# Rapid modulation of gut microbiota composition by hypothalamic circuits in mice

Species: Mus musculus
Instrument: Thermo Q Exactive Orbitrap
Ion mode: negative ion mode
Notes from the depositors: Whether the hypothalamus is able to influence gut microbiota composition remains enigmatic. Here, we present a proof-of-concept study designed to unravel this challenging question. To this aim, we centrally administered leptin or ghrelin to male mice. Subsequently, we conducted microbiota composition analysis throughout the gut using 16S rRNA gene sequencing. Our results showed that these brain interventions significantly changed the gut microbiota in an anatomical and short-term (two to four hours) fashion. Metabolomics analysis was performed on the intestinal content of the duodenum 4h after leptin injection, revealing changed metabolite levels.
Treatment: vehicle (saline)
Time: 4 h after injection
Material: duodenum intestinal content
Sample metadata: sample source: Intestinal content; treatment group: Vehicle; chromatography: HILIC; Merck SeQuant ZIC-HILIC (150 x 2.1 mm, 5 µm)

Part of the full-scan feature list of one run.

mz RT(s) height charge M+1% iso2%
200.094 997 4.8e4 - - -
141.032 997 3.7e4 - - -
666.164 997 2.7e4 - - -
255.110 1000 1.4e5 - - -
168.079 1000 9.1e4 - - -
137.026 1000 7.8e4 - - -
88.005 1000 5.1e4 - - -
62.985 1000 4.7e4 - - -
159.880 1003 1.6e5 - - -
248.922 1003 1.4e5 - - -
161.877 1003 1.0e5 - - -
82.947 1003 6.0e4 - - -
157.038 1003 4.3e4 - - -
173.058 1003 2.6e4 - - -
214.881 1006 5.9e5 - - -
164.837 1006 4.2e5 - - -
191.856 1006 1.7e5 - - -
225.100 1006 1.6e5 - - -
216.877 1006 1.4e5 - - -
91.016 1006 1.2e5 - - -
158.848 1006 9.9e4 - - -
124.985 1006 4.8e4 - - -
172.869 1006 4.3e4 - - -
144.925 1010 4.4e4 - - -
129.032 1010 4.2e4 - - -
102.021 1013 2.9e5 - - -
173.083 1013 5.2e4 - - -
217.992 1013 4.9e4 - - -
156.068 1013 4.7e4 - - -
191.021 1013 4.7e4 - - -
227.141 1013 4.2e4 - - -
185.094 1013 4.0e4 - - -
112.042 1013 4.0e4 - - -
142.976 1013 3.7e4 - - -
222.027 1013 2.7e4 - - -
297.244 1013 2.6e4 - - -
213.125 1013 2.5e4 - - -
218.965 1016 1.8e5 - - -
291.028 1016 1.1e5 - - -
213.086 1016 7.9e4 - - -
142.983 1016 6.7e4 - - -
235.954 1019 6.1e5 - - -
145.099 1019 2.9e5 - - -
208.935 1019 1.7e5 - - -
172.959 1019 1.3e5 - - -
313.931 1019 8.4e4 - - -
236.954 1019 7.6e4 - - -
210.932 1019 7.5e4 - - -
262.989 1019 6.8e4 - - -
154.929 1019 3.1e4 - - -
300.901 1019 2.6e4 - - -
92.929 1022 5.6e4 - - -
306.076 1022 3.0e4 - - -
98.026 1025 4.9e4 - - -
90.912 1032 3.5e4 - - -
138.032 1032 3.1e4 - - -
208.083 1035 8.2e4 - - -
164.958 1035 7.1e4 - - -
237.951 1035 6.1e4 - - -
96.010 1035 5.4e4 - - -
114.991 1035 4.7e4 - - -
127.005 1035 3.6e4 - - -
142.976 1035 2.9e4 - - -
157.977 1038 1.5e5 - - -
143.072 1038 3.3e4 - - -
232.944 1038 2.3e4 - - -
183.000 1041 5.2e4 - - -
88.005 1041 4.5e4 - - -
180.068 1041 4.2e4 - - -
154.920 1041 3.9e4 - - -
137.047 1048 5.1e4 - - -
68.994 1048 3.8e4 - - -
90.981 1051 4.4e5 - - -
182.998 1051 1.4e5 - - -
158.047 1051 4.0e4 - - -
366.985 1051 2.9e4 - - -
142.997 1051 2.7e4 - - -
248.922 1054 1.3e5 - - -
181.948 1054 7.8e4 - - -
138.861 1057 3.8e4 - - -
135.922 1057 3.1e4 - - -
112.042 1061 3.3e4 - - -
181.038 1061 2.1e4 - - -
211.084 1064 8.8e4 - - -
68.996 1067 3.7e5 - - -
176.918 1067 7.9e4 - - -
201.125 1070 5.6e4 - - -
114.021 1070 4.3e4 - - -
165.057 1070 4.0e4 - - -
259.816 1070 4.0e4 - - -
172.063 1070 3.8e4 - - -
172.942 1070 3.0e4 - - -
158.083 1073 8.9e4 - - -
229.006 1073 7.9e4 - - -
187.098 1073 6.5e4 - - -
126.021 1073 5.2e4 - - -
159.079 1073 4.7e4 - - -
200.094 1073 3.9e4 - - -
185.094 1073 3.9e4 - - -
173.094 1073 3.7e4 - - -
